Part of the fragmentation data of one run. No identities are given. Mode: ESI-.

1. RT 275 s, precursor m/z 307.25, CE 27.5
#mass	RA (%)
245.14	2
289.13	100
290.20	8

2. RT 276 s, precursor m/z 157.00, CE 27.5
#mass	RA (%)
113.11	1
139.02	1
157.02	100

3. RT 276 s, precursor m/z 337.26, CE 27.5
#mass	RA (%)
319.22	100
320.23	2

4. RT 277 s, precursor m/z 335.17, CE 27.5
#mass	RA (%)
153.02	5
187.09	9
257.18	7
272.55	4
273.26	10
275.30	27
291.20	6
294.73	100
316.58	8
317.28	23

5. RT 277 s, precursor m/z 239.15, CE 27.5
#mass	RA (%)
83.06	3
110.98	3
128.94	73
137.12	3
155.12	3
177.08	4
195.18	5
221.07	100

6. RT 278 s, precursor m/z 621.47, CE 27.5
#mass	RA (%)
377.27	3
487.33	4
535.38	100
536.54	23
559.43	64
560.41	22
576.59	3
577.40	3
603.47	45
604.50	14

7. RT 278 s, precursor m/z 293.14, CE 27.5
#mass	RA (%)
221.11	24
236.09	100

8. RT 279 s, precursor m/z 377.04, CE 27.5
#mass	RA (%)
293.15	5
314.99	100
358.97	8

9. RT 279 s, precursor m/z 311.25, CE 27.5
#mass	RA (%)
249.21	100
250.22	15
293.21	45
294.18	8

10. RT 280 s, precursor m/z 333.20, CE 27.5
#mass	RA (%)
203.06	4
205.13	8
259.26	3
276.10	4
283.34	4
285.18	51
287.14	100
288.16	14
314.26	3
315.26	5

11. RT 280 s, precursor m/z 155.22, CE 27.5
#mass	RA (%)
111.00	8
112.07	1
112.92	1
124.99	1
126.92	9
127.89	1
136.98	8
141.14	1
146.26	2
155.25	100

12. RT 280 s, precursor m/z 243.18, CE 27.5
#mass	RA (%)
125.07	100
168.98	22

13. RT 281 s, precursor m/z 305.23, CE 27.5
#mass	RA (%)
249.03	4
250.18	5
251.14	4
261.13	5
263.06	4
277.02	100
278.08	18
305.17	3

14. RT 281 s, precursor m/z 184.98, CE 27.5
#mass	RA (%)
88.96	48
96.97	29
114.93	39
126.87	21
140.11	31
141.06	100
153.02	15
166.20	16
166.93	79
185.15	70

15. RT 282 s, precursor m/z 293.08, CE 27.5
#mass	RA (%)
193.07	28
221.14	39
236.03	100
249.16	30

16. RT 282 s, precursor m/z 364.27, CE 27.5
#mass	RA (%)
246.16	100
247.18	10
264.19	5
290.11	12
319.02	4
320.22	92
321.27	12

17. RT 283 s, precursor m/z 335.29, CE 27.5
#mass	RA (%)
271.24	4
273.15	100
274.23	21
291.22	21
292.28	4
294.82	14
299.15	4
317.17	68
318.25	14

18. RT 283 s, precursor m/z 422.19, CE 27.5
#mass	RA (%)
123.89	43
150.80	6
203.04	18
232.08	30
256.09	50
257.15	8
316.15	100
317.08	20
377.03	8
378.12	7

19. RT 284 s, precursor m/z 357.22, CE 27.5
#mass	RA (%)
294.25	2
294.87	9
297.23	5
311.31	4
312.14	2
313.04	20
314.20	100
315.24	7
339.30	18
340.22	3

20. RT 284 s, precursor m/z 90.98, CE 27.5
#mass	RA (%)
58.93	4
71.00	6
88.97	4
90.90	100

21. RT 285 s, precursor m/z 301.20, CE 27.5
#mass	RA (%)
227.07	100
258.26	2
283.17	3

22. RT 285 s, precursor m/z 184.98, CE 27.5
#mass	RA (%)
88.75	22
96.91	7
115.02	29
123.06	7
139.14	13
141.07	72
155.12	9
166.45	44
167.08	100
185.16	55

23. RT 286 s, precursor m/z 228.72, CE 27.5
#mass	RA (%)
141.00	3
167.17	4
184.14	11
184.94	25
186.31	2
188.91	100
206.72	4
211.03	8
228.88	2

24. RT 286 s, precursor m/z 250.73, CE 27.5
#mass	RA (%)
137.18	10
138.10	8
179.02	47
186.99	13
188.76	63
193.00	8
206.11	27
206.85	100
232.97	28
236.22	16

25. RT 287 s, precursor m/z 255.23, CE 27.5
#mass	RA (%)
98.87	23
110.95	42
193.98	25
210.08	49
210.84	38
223.25	38
236.09	25
237.05	100
239.91	22
255.28	55

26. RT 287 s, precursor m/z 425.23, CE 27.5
#mass	RA (%)
362.85	8
381.19	100
382.09	28

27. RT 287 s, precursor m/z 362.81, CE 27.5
#mass	RA (%)
318.91	100

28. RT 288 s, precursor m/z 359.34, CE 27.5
#mass	RA (%)
203.13	5
217.05	4
271.27	11
281.19	5
297.28	100
298.37	23
315.27	71
316.26	14
341.17	45
342.12	10

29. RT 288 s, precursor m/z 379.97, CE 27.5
#mass	RA (%)
347.89	100

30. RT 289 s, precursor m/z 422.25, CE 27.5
#mass	RA (%)
124.00	21
151.01	3
202.96	5
232.06	16
256.12	23
257.08	3
316.13	100
317.15	15

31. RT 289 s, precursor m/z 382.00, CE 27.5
#mass	RA (%)
337.28	3
338.27	3
348.93	34
350.06	100

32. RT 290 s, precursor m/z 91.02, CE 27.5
#mass	RA (%)
58.97	5
70.95	6
88.99	5
90.91	100

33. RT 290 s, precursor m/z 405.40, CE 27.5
#mass	RA (%)
225.17	100
288.07	32
360.06	37
361.28	29
362.22	85
374.20	21
375.46	21
386.26	39
387.15	41
388.37	28

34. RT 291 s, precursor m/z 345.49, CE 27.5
#mass	RA (%)
271.12	4
280.45	42
281.41	100
282.43	51
283.43	7
313.18	4
324.41	13
325.41	31
326.44	21
327.46	3

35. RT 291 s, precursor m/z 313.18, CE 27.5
#mass	RA (%)
251.20	100
252.24	12
295.15	47
296.19	6

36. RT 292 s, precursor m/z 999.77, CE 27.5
#mass	RA (%)
980.43	22
982.34	6
985.37	100

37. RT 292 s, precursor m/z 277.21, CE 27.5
#mass	RA (%)
205.15	50
206.22	6
221.06	8
233.12	100
234.25	15

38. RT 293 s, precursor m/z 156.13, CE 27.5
#mass	RA (%)
58.13	4
110.84	19
111.86	3
112.99	13
124.96	10
127.10	8
137.03	30
138.03	3
139.03	8
156.35	100

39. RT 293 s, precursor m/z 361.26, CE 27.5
#mass	RA (%)
297.30	2
299.20	100
300.29	22
317.23	22
318.41	4
325.16	4
343.23	42
344.35	9

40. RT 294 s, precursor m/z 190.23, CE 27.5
#mass	RA (%)
189.44	12
190.17	100

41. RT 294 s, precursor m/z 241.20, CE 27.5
#mass	RA (%)
83.04	3
85.05	2
111.08	8
128.98	100
130.10	2
195.08	4
197.20	4
221.17	4
223.16	76
224.16	5

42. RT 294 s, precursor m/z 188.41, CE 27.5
#mass	RA (%)
112.97	1
125.04	1
143.05	1
145.10	1
157.07	1
162.93	1
169.27	5
170.27	1
171.14	1
188.26	100

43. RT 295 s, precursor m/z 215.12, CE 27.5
#mass	RA (%)
169.19	33
171.02	3
179.15	6
195.10	6
197.10	100
198.18	3

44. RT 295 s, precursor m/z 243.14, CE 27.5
#mass	RA (%)
127.13	19
129.00	61
129.93	50
197.19	58
198.14	14
212.91	10
224.05	98
225.17	100
226.18	8
243.15	9

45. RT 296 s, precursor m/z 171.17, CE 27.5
#mass	RA (%)
127.13	1
153.06	1
171.03	100

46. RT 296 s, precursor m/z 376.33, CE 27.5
#mass	RA (%)
294.35	8
301.14	22
314.30	21
331.33	11
332.34	7
343.24	23
357.24	16
358.22	100
359.27	24
360.21	13

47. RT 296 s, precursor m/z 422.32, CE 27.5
#mass	RA (%)
123.94	44
150.98	6
202.96	30
231.96	28
256.10	31
257.12	5
314.29	8
316.12	100
317.11	16
404.51	4

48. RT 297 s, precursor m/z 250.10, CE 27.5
#mass	RA (%)
136.90	39
179.07	45
187.00	41
205.15	49
207.25	23
220.01	53
228.54	23
235.05	91
236.08	23
250.20	100

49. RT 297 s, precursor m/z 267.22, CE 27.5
#mass	RA (%)
157.08	87
179.12	100
180.16	14
181.14	24
195.10	11
222.52	17
223.25	62
224.33	13
248.66	26
249.29	99

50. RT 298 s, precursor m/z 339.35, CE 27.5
#mass	RA (%)
265.03	8
277.26	100
278.28	18
295.29	3
321.22	39
322.24	8

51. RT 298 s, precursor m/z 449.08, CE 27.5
#mass	RA (%)
242.90	23
285.14	3
355.24	7
385.20	100
386.21	25
403.64	5
404.50	7
419.17	4
431.22	7
432.28	5

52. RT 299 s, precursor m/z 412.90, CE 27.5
#mass	RA (%)
368.95	100

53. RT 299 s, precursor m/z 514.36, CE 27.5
#mass	RA (%)
353.36	8
354.27	2
371.36	3
402.33	2
432.42	3
469.11	2
495.57	3
496.34	8
497.34	4
514.35	100

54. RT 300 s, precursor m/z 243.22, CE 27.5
#mass	RA (%)
96.94	5
99.00	7
127.04	13
197.18	100
198.12	8
207.15	14
223.14	18
224.11	8
225.16	20
243.13	7

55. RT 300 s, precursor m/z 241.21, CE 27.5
#mass	RA (%)
82.97	12
139.02	5
157.08	26
197.13	16
223.11	100
224.17	6

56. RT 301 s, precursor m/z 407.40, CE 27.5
#mass	RA (%)
289.26	12
325.27	8
327.35	11
343.33	70
344.38	22
345.32	100
346.32	28
353.31	18
371.32	12
389.35	7

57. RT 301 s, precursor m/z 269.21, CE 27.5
#mass	RA (%)
169.05	40
170.20	4
171.03	7
179.11	3
197.03	16
223.13	7
224.26	3
249.42	2
251.14	100
252.24	12

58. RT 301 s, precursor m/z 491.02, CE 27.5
#mass	RA (%)
385.27	4
429.23	100
430.36	4
433.36	3
445.49	4
446.32	9
455.02	4
472.82	25
473.45	59
491.26	7

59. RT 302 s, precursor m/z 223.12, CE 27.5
#mass	RA (%)
95.96	15
98.06	3
123.93	11
140.99	100
179.06	3
195.06	6
205.02	6
223.09	4

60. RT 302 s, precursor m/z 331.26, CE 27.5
#mass	RA (%)
313.25	100
314.29	23
331.22	5

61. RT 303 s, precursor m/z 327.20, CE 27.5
#mass	RA (%)
165.07	4
197.13	3
213.07	4
251.31	10
265.18	64
295.23	100
296.23	20
297.26	9
308.43	5
309.11	30

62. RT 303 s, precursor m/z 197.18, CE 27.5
#mass	RA (%)
99.04	1
153.03	3
154.01	1
155.19	2
165.05	3
169.14	1
179.04	13
180.02	1
180.98	1
197.10	100

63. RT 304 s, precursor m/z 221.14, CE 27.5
#mass	RA (%)
123.04	4
177.15	100
203.02	8

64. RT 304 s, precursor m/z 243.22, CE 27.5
#mass	RA (%)
85.02	4
141.09	14
197.11	100
198.14	10
199.13	4
207.09	7
212.86	2
223.11	6
225.15	11
226.12	2

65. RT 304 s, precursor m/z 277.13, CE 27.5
#mass	RA (%)
205.18	50
233.15	100

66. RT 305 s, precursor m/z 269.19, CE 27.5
#mass	RA (%)
127.06	13
139.08	28
141.04	33
155.01	15
157.04	37
223.23	8
225.12	82
226.23	11
251.16	100
269.29	10

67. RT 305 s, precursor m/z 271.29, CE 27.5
#mass	RA (%)
183.23	4
209.21	5
211.19	24
212.22	4
225.16	73
226.18	23
252.33	14
253.17	100
254.25	18
269.21	6

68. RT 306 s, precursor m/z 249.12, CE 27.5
#mass	RA (%)
205.12	100
206.08	9

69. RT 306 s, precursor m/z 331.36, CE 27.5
#mass	RA (%)
313.27	100
314.27	22
331.26	5

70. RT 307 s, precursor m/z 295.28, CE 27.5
#mass	RA (%)
183.08	9
185.07	79
186.10	4
188.93	4
207.16	2
235.25	5
251.17	5
277.19	100
278.30	11
292.16	2

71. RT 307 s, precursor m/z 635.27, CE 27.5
#mass	RA (%)
226.93	3
253.19	5
307.00	9
381.08	5
407.26	100
408.25	10
463.25	12
481.24	24
482.46	3
543.33	10

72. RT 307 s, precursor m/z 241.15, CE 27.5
#mass	RA (%)
140.98	100

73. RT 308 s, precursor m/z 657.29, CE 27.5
#mass	RA (%)
245.03	31
253.18	10
254.20	2
329.00	46
381.05	3
403.02	6
481.31	100
482.30	22
565.17	52
566.28	10

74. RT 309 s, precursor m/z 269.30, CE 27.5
#mass	RA (%)
110.98	11
127.14	12
141.18	5
154.99	15
222.94	6
225.17	100
226.20	14
250.39	23
251.22	36
252.23	6

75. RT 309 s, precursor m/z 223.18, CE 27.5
#mass	RA (%)
83.00	2
177.20	4
178.09	3
179.20	2
187.06	3
203.11	4
205.12	100
223.03	31

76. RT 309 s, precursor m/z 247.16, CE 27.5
#mass	RA (%)
149.02	8
203.13	100
229.07	3

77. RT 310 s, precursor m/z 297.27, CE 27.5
#mass	RA (%)
169.11	25
170.15	3
179.16	4
185.05	31
197.07	26
198.21	3
237.28	3
251.19	8
279.19	100
280.21	19

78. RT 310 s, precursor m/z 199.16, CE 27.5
#mass	RA (%)
181.04	1
199.16	100

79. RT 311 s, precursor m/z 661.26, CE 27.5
#mass	RA (%)
245.11	6
306.94	6
433.19	100
434.21	18
489.29	7
490.29	2
507.32	24
508.37	4
569.23	9
570.33	2

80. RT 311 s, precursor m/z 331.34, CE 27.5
#mass	RA (%)
279.29	5
313.23	100
314.23	24
331.19	5

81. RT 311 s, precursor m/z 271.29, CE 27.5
#mass	RA (%)
97.03	4
99.03	6
155.09	18
225.25	100
226.18	15
235.24	15
251.20	17
252.18	4
253.19	22
254.30	4

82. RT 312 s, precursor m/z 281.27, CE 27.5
#mass	RA (%)
179.11	8
207.27	9
236.17	14
237.12	29
247.11	26
249.07	12
262.23	11
263.16	100
264.27	19
281.24	90

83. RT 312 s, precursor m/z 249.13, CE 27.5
#mass	RA (%)
151.04	5
205.15	100
229.13	2
231.05	15

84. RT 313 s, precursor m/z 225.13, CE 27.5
#mass	RA (%)
181.05	1
207.30	4
225.17	100

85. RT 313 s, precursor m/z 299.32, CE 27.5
#mass	RA (%)
169.06	5
182.90	27
183.95	29
185.08	28
239.37	10
253.22	55
254.23	15
281.11	100
282.23	20
297.51	8

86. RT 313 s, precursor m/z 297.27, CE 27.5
#mass	RA (%)
139.05	8
155.14	9
182.91	100
184.02	14
197.96	7
233.18	4
253.27	35
254.33	7
279.28	4
297.19	17

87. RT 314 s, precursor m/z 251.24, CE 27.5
#mass	RA (%)
152.05	3
206.04	100
207.15	7
232.08	10
233.23	2
248.17	5

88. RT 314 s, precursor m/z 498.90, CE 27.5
#mass	RA (%)
249.20	100
418.31	9
425.28	46
441.18	11
453.43	13
454.07	9
455.34	23
466.35	10
480.47	10
481.43	20

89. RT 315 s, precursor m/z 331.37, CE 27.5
#mass	RA (%)
313.37	100
314.30	20
331.34	5

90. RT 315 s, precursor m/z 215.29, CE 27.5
#mass	RA (%)
196.08	14
215.17	100

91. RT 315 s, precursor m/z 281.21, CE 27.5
#mass	RA (%)
111.30	5
153.12	4
165.33	4
180.85	5
191.11	4
237.39	16
249.12	6
263.19	100
264.30	34
281.28	86

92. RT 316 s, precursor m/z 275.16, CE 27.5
#mass	RA (%)
177.06	14
231.18	100
257.20	5

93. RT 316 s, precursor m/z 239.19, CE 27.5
#mass	RA (%)
81.03	1
82.69	1
221.16	9
223.17	1
239.12	100

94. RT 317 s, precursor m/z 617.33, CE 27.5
#mass	RA (%)
223.07	8
241.02	40
257.21	25
301.18	81
302.22	17
315.04	79
316.03	8
333.01	5
437.19	100
438.26	17

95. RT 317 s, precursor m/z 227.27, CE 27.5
#mass	RA (%)
209.22	3
212.11	1
227.22	100

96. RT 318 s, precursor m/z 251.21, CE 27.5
#mass	RA (%)
215.30	3
231.05	4
233.22	100
234.22	14
251.26	13

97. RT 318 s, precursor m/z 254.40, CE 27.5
#mass	RA (%)
192.28	1
197.14	16
211.12	11
233.46	13
234.47	26
235.23	6
238.07	38
239.07	8
240.40	2
254.33	100

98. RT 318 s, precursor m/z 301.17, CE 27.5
#mass	RA (%)
203.23	6
257.28	100
283.16	3

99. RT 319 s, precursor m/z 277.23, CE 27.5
#mass	RA (%)
179.00	3
205.25	2
233.19	100
234.20	3
257.20	4
259.27	29
260.31	5
275.18	2

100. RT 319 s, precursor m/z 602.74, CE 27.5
#mass	RA (%)
203.09	3
257.20	32
258.23	4
277.26	73
278.30	11
301.18	100
302.22	10
323.21	3
433.63	3
583.62	3

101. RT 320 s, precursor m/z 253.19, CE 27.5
#mass	RA (%)
83.27	1
97.15	1
135.06	1
180.93	1
216.99	1
235.18	19
236.25	5
253.17	100

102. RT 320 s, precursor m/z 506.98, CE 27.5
#mass	RA (%)
227.01	10
253.11	5
279.24	100
351.19	8
365.20	5
389.46	8
463.58	5
475.39	10
476.36	5
488.06	10

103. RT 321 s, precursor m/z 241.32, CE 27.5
#mass	RA (%)
223.19	8
224.29	2
241.23	100

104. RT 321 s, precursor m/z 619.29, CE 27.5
#mass	RA (%)
222.99	4
240.92	32
259.16	8
303.20	100
304.30	20
315.02	52
316.07	7
439.21	70
440.24	15
457.24	2

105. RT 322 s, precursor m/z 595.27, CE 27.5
#mass	RA (%)
222.98	4
240.97	37
279.20	100
280.29	19
315.04	45
316.08	3
333.01	2
415.19	71
416.23	10
433.28	2

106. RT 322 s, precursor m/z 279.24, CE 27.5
#mass	RA (%)
259.30	3
261.19	100
262.20	16
279.30	2

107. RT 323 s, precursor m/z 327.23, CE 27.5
#mass	RA (%)
191.24	10
229.21	2
249.24	3
283.25	100
284.23	2

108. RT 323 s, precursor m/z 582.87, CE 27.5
#mass	RA (%)
279.25	100
280.30	14

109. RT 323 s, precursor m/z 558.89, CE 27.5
#mass	RA (%)
279.30	9
297.30	3
427.40	100
428.40	18

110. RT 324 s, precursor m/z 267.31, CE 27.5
#mass	RA (%)
83.13	6
96.96	3
133.02	2
138.77	3
183.22	8
248.72	10
249.32	67
250.20	20
267.22	100

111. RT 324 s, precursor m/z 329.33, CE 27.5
#mass	RA (%)
231.31	7
251.28	3
285.31	100
286.30	10
311.27	4

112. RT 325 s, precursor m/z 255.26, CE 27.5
#mass	RA (%)
237.20	12
238.35	2
240.28	1
255.24	100

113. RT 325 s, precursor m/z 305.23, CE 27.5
#mass	RA (%)
191.17	2
207.28	4
219.15	2
233.10	3
261.20	100
285.21	6
287.22	31
288.29	6
303.21	8

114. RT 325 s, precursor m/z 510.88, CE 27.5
#mass	RA (%)
227.24	34
228.11	17
281.25	80
282.90	100
467.15	62
478.22	24
491.52	26
492.14	18
496.35	20
509.36	24

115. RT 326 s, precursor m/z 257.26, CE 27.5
#mass	RA (%)
238.15	53
239.28	19
257.29	100

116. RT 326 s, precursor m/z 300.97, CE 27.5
#mass	RA (%)
227.34	42
228.86	33
253.90	29
257.09	70
273.37	39
282.51	100
283.41	58
284.45	28
285.21	40
301.20	49

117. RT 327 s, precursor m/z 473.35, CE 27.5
#mass	RA (%)
205.09	67
206.18	10
267.16	18
416.42	3
443.30	15
444.36	4
457.32	78
458.26	63
459.34	10
473.33	100

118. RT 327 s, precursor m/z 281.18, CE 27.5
#mass	RA (%)
210.16	4
245.31	3
261.10	9
263.21	100
264.28	4
281.31	74

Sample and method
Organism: Rattus norvegicus
Mass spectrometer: Thermo Q Exactive Orbitrap
Material: brain tissue
Method: negative mode, reversed phase C18-PFP
This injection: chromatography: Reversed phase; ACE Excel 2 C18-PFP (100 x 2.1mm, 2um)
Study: Cocaine administration and withdrawal
